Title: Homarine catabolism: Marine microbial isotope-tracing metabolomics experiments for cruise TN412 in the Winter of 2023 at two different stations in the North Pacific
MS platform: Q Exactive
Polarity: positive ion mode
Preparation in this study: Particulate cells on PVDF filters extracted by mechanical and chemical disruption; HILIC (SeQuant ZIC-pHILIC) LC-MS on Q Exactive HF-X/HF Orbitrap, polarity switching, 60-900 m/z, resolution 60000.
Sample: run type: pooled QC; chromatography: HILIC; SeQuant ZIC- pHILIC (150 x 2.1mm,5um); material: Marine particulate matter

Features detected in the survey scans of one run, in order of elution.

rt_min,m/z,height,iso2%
12.68,218.150,1.1e5,-
12.68,139.123,4.8e4,-
12.68,307.007,4.5e4,-
12.70,198.085,2.4e5,-
12.71,113.071,1.1e5,-
12.71,333.188,4.3e4,-
12.71,522.203,3.5e4,-
12.73,119.069,1.2e5,-
12.73,70.066,6.9e4,-
12.73,87.092,5.5e4,-
12.73,112.062,4.3e4,-
12.73,396.395,3.8e4,-
12.73,257.153,3.4e4,-
12.74,399.145,1.8e5,-
12.74,124.037,3.5e4,-
12.76,313.176,3.7e4,-
12.76,191.139,3.2e4,-
12.77,403.013,1.1e5,-
12.77,341.039,9.0e4,-
12.77,382.065,6.0e4,-
12.77,319.070,5.6e4,-
12.77,424.995,3.9e4,-
12.77,268.250,3.4e4,-
12.79,363.033,2.2e5,-
12.79,236.113,1.2e5,-
12.79,363.021,9.2e4,-
12.79,378.998,4.3e4,-
12.79,262.051,4.2e4,-
12.79,418.991,4.1e4,-
12.80,98.061,5.3e4,-
12.80,219.098,5.3e4,-
12.80,117.103,3.2e4,-
12.82,206.055,1.1e5,-
12.82,161.129,7.4e4,-
12.82,342.055,4.1e4,-
12.84,144.066,1.8e5,-
12.84,385.015,4.8e4,-
12.85,75.056,2.4e5,-
12.85,60.058,6.4e4,-
12.87,116.071,4.9e4,-
12.90,88.040,7.9e4,-
12.90,94.546,5.0e4,-
12.90,259.148,4.3e4,-
12.91,199.991,9.2e4,-
12.91,216.095,4.4e4,-
12.91,264.090,3.3e4,-
12.93,144.982,1.4e5,-
12.93,178.009,1.1e5,-
12.93,217.989,7.9e4,-
12.93,219.023,6.5e4,-
12.93,197.041,4.6e4,-
12.93,239.984,4.2e4,-
12.93,116.035,3.5e4,-
12.95,257.981,4.0e4,-
12.99,88.076,2.7e5,-
12.99,360.150,9.7e4,-
12.99,112.051,4.9e4,-
13.01,245.113,3.2e4,-
13.02,358.880,4.1e4,-
13.04,60.058,6.0e4,-
13.07,62.982,1.8e5,-
13.08,292.908,1.0e5,-
13.08,112.051,7.0e4,-
13.10,202.922,2.2e5,-
13.10,201.035,1.4e5,-
13.10,275.135,5.4e4,-
13.10,225.021,4.2e4,-
13.10,182.058,3.5e4,-
13.12,93.022,7.6e4,-
13.15,234.918,8.0e4,-
13.15,417.160,5.1e4,-
13.16,439.143,2.6e5,-
13.16,434.187,2.6e5,-
13.16,95.044,6.4e4,-
13.16,247.129,5.8e4,-
13.16,255.108,3.4e4,-
13.18,105.045,3.3e4,-
13.19,114.955,3.4e4,-
13.21,216.985,4.0e4,-
13.21,285.928,3.1e4,-
13.22,98.985,1.4e5,-
13.22,195.003,5.0e4,-
13.24,173.021,9.8e4,-
13.24,217.068,4.0e4,-
13.27,233.113,7.4e4,-
13.27,140.004,3.3e4,-
13.30,184.980,4.1e4,-
13.32,218.955,3.6e4,-
13.32,198.008,3.4e4,-
13.33,325.043,7.7e4,-
13.33,245.936,4.0e4,-
13.33,297.049,3.7e4,-
13.35,75.056,2.6e5,-
13.35,222.023,3.9e4,-
13.35,123.056,3.1e4,-
13.36,277.139,5.0e4,-
13.36,80.980,3.2e4,-
13.38,95.050,1.0e5,-
13.38,60.058,5.3e4,-
13.38,262.151,4.5e4,-
13.40,168.029,4.5e4,-
13.41,193.134,3.5e4,-
13.43,401.061,4.4e4,-
13.44,121.973,4.2e4,-
13.46,137.984,1.2e5,-
13.47,112.051,3.8e4,-
13.47,288.924,3.5e4,-
13.49,60.058,3.9e4,-
13.49,368.897,3.6e4,-
13.49,170.012,3.3e4,-
13.50,136.950,6.0e4,-
13.52,303.178,1.1e5,-
13.52,187.945,5.3e4,-
13.52,350.899,3.5e4,-
13.54,226.937,1.7e5,-
13.55,188.942,6.1e4,-
13.55,308.886,3.6e4,-
13.61,98.072,2.1e5,-
13.61,232.141,8.6e4,-
13.61,60.058,5.9e4,-
13.61,110.097,3.1e4,-
13.63,94.546,5.3e4,-
13.63,112.062,4.5e4,-
13.63,261.156,4.4e4,-
13.63,112.175,3.8e4,-
13.66,246.932,3.5e4,-
13.68,268.893,1.0e5,-
13.69,335.074,1.2e5,-
13.69,112.051,3.8e4,-
13.71,215.089,3.9e4,-
13.72,119.069,1.3e5,-
13.72,312.041,8.5e4,-
13.72,522.204,6.9e4,-
13.72,187.144,5.9e4,-
13.74,88.076,2.7e5,-
13.74,75.056,2.6e5,-
13.75,157.011,5.3e4,-
13.75,135.029,4.2e4,-
13.78,152.055,1.1e5,-
13.82,76.076,6.9e4,-
13.82,160.023,3.5e4,-
13.83,127.073,3.6e4,-
13.83,527.159,3.6e4,-
13.83,349.055,3.4e4,-
13.83,257.267,3.2e4,-
13.85,88.076,2.5e5,-
13.85,324.059,3.8e4,-
13.89,93.022,7.3e4,-
13.92,121.068,5.9e4,-
13.94,143.049,1.3e5,-
13.94,112.051,4.0e4,-
13.95,88.076,2.6e5,-
13.95,95.050,1.2e5,-
13.95,244.079,5.7e4,-
13.97,222.953,5.0e4,-
13.97,243.033,4.4e4,-
13.97,125.045,4.1e4,-
13.99,83.015,8.1e4,-
14.00,60.058,5.4e4,-
14.05,94.546,4.6e4,-
14.05,77.039,4.2e4,-
14.06,284.927,8.6e4,-
14.06,99.532,5.5e4,-
14.09,236.897,5.5e4,-
14.09,304.902,3.3e4,-
14.13,101.026,6.1e4,-
14.13,302.925,3.5e4,-
14.13,112.051,3.1e4,-
14.14,60.045,1.3e5,-
14.17,98.072,2.0e5,-
14.17,137.984,1.1e5,-
14.19,111.040,7.2e4,-
14.21,112.051,3.6e4,-
14.22,91.030,3.6e4,-
14.24,60.058,4.9e4,-
14.24,140.004,4.2e4,-
14.24,318.902,4.0e4,-
14.25,120.973,2.5e5,-
14.27,162.929,1.9e5,-
14.29,136.950,6.1e4,-
14.29,114.956,4.6e4,-
14.30,122.970,4.3e4,-
14.30,403.135,4.1e4,-
14.32,326.884,6.1e4,-
14.32,341.104,3.7e4,-
14.32,194.941,3.7e4,-
14.32,201.123,3.5e4,-
14.33,236.953,4.8e4,-
14.33,392.856,3.5e4,-
14.38,118.035,4.9e4,-
14.38,158.015,4.0e4,-
14.39,95.050,1.3e5,-
14.39,140.997,4.6e4,-
14.39,114.067,3.3e4,-
14.41,96.958,1.7e5,-
14.43,102.022,7.3e4,-
14.44,339.345,1.4e5,-
14.44,300.905,4.3e4,-
14.46,154.948,9.1e4,-
14.46,77.039,4.6e4,-
14.46,684.256,3.3e4,-
14.47,112.051,4.8e4,-
14.49,228.934,3.6e4,-
14.49,212.938,3.5e4,-
14.49,132.966,3.2e4,-
14.50,220.920,1.8e5,-
14.50,95.050,1.2e5,-
14.50,178.963,6.9e4,-
14.50,345.916,4.3e4,-
14.50,142.054,4.1e4,-
14.50,143.030,3.9e4,-
14.50,125.020,3.1e4,-
14.52,94.546,4.2e4,-
14.53,88.076,2.8e5,-
14.53,84.012,1.0e5,-
14.57,112.051,3.9e4,-
14.58,318.112,3.1e4,-
14.60,73.065,3.8e4,-
14.63,155.982,1.6e5,-
14.63,223.987,3.6e4,-
14.63,179.997,3.4e4,-
14.64,95.050,1.1e5,-
14.64,84.012,9.6e4,-
14.64,60.058,5.5e4,-
14.64,123.007,5.4e4,-
14.66,244.935,1.2e5,-
14.67,239.964,3.8e4,-
14.71,175.144,6.3e4,-
14.71,101.985,4.8e4,-
14.71,221.024,3.8e4,-
14.72,62.982,2.4e5,-
14.72,143.049,1.5e5,-
14.72,168.946,1.1e5,-
14.72,199.042,5.3e4,-
14.72,274.910,5.3e4,-
14.72,123.056,3.1e4,-
14.74,166.065,2.4e5,-
14.74,165.067,1.8e5,-
14.74,197.009,1.6e5,-
14.74,261.946,8.5e4,-
14.74,165.071,5.2e4,-
14.74,313.000,3.2e4,-
14.75,181.031,1.7e5,-
14.75,104.107,1.3e5,-
14.75,195.975,1.1e5,-
14.75,203.956,6.7e4,-
14.75,231.983,5.0e4,-
14.75,183.029,4.8e4,-
14.75,182.032,4.5e4,-
14.77,237.987,5.5e4,-
14.77,171.959,5.1e4,-
14.77,304.937,4.6e4,-
14.78,120.973,2.3e5,-
14.78,124.044,1.9e5,-
14.78,130.933,5.9e4,-
14.78,182.024,5.9e4,-
14.78,173.993,3.4e4,-
14.80,180.045,1.5e5,-
14.80,219.990,7.6e4,-
14.80,125.071,6.6e4,-
14.80,136.950,6.4e4,-
14.81,260.912,1.2e5,-
14.81,95.025,6.1e4,-
14.81,124.004,5.6e4,-
14.81,253.965,4.4e4,-
14.81,112.051,4.0e4,-
14.86,60.058,5.3e4,-
14.86,98.995,4.3e4,-
14.88,157.029,7.7e4,-
14.88,64.017,6.3e4,-
14.89,222.911,9.3e4,-
14.89,238.889,3.8e4,-
14.91,224.979,2.2e5,-
14.91,164.921,1.9e5,-
14.91,223.945,1.4e5,-
14.91,95.050,1.0e5,-
14.91,240.957,9.0e4,-
14.91,303.902,5.0e4,-
14.91,143.011,4.7e4,-
14.91,204.913,4.2e4,-
14.91,226.976,3.6e4,-
14.91,94.547,3.1e4,-
14.92,262.888,1.6e5,-
14.92,338.924,4.2e4,-
14.92,281.920,4.1e4,-
14.92,282.030,3.4e4,-
14.94,142.939,3.0e5,-
14.94,183.965,3.8e4,-
14.94,371.865,3.4e4,-
14.95,75.056,2.9e5,-
14.97,136.062,5.0e4,-
14.98,204.995,1.9e5,-
14.98,99.056,1.1e5,-
14.98,292.014,1.0e5,-
14.98,220.971,3.8e4,-
14.98,261.005,3.6e4,-
15.00,393.955,1.0e5,-
15.00,94.546,7.7e4,-
15.00,95.044,7.4e4,-
15.00,122.547,4.5e4,-
15.00,350.944,3.9e4,-
15.00,139.979,3.5e4,-
15.01,60.058,6.0e4,-
15.01,96.081,5.6e4,-
15.01,370.939,4.8e4,-
15.01,824.489,3.2e4,-
15.01,484.961,3.1e4,-
15.01,469.920,3.1e4,-
15.03,650.501,1.6e5,-
15.03,278.961,1.3e5,-
15.03,111.039,1.3e5,-
15.03,102.034,1.2e5,-
15.03,277.965,8.5e4,-
15.03,392.959,7.9e4,-
15.03,483.900,6.7e4,-
15.03,596.997,5.0e4,-
15.03,293.991,5.0e4,-
15.03,713.888,4.2e4,-
15.03,652.977,3.2e4,-
15.04,365.011,2.5e5,-
15.04,575.977,2.2e5,-
15.04,460.983,2.1e5,-
15.04,232.991,1.5e5,-
15.04,482.965,1.4e5,-
15.04,249.020,1.1e5,-
15.04,345.989,8.7e4,-
15.04,134.025,8.1e4,-
15.04,827.947,7.3e4,-
15.04,252.965,7.2e4,-
15.04,364.014,6.7e4,-
15.04,90.526,6.1e4,-
15.04,577.973,5.4e4,-
15.04,711.992,5.2e4,-
15.04,651.001,4.3e4,-
15.04,254.973,4.0e4,-
15.04,84.064,3.7e4,-
15.04,579.871,3.6e4,-
15.04,261.997,3.5e4,-
15.04,826.469,3.4e4,-
15.04,714.950,3.2e4,-
15.04,318.992,3.2e4,-
15.06,695.914,3.2e5,39
15.06,596.898,2.2e5,-
15.06,765.495,1.9e5,31
15.06,711.892,1.6e5,-
15.06,810.908,1.5e5,-
15.06,597.959,1.5e5,-
15.06,651.499,1.1e5,-
15.06,880.488,1.1e5,-
15.06,535.507,1.1e5,-
15.06,407.936,1.0e5,-
15.06,712.953,9.6e4,-
15.06,368.905,7.4e4,-
15.06,367.959,7.4e4,-
15.06,448.900,6.4e4,-
15.06,690.972,5.9e4,-
15.06,880.988,5.7e4,-
15.06,826.885,5.5e4,-
15.06,251.916,4.1e4,-
15.06,708.498,4.1e4,-
15.06,599.955,4.0e4,-
15.06,823.491,3.6e4,-
15.06,765.994,3.5e4,-
15.06,462.979,3.5e4,-
15.06,826.985,3.3e4,-
15.06,384.920,3.3e4,-
15.06,307.084,3.1e4,-
15.07,251.991,1.7e5,-
15.07,367.971,1.6e5,-
15.07,368.943,1.5e5,-
15.07,235.951,1.5e5,-
15.07,95.050,1.1e5,-
15.07,177.948,1.1e5,-
15.07,352.928,9.3e4,-
15.07,195.959,8.8e4,-
15.07,134.027,8.2e4,-
15.07,310.953,7.8e4,-
15.07,812.905,6.8e4,-
15.07,179.981,5.9e4,-
15.07,241.004,4.7e4,-
15.09,294.938,5.9e4,-
15.09,598.894,5.5e4,-
15.09,464.877,5.0e4,-
15.09,269.926,3.6e4,-
15.10,294.975,1.6e5,-
15.10,223.005,8.1e4,-
15.10,184.073,7.7e4,-
15.10,179.010,6.3e4,-
15.10,319.988,5.2e4,-
15.10,296.972,3.9e4,-
15.12,333.969,1.7e5,-
15.12,351.933,6.1e4,-
15.12,601.853,3.8e4,-
15.13,94.546,5.8e4,-
15.13,767.971,3.6e4,-
15.15,223.977,1.7e5,-
15.15,317.991,1.7e5,-
15.15,120.957,5.6e4,-
15.15,91.030,4.1e4,-
15.15,825.469,3.9e4,-
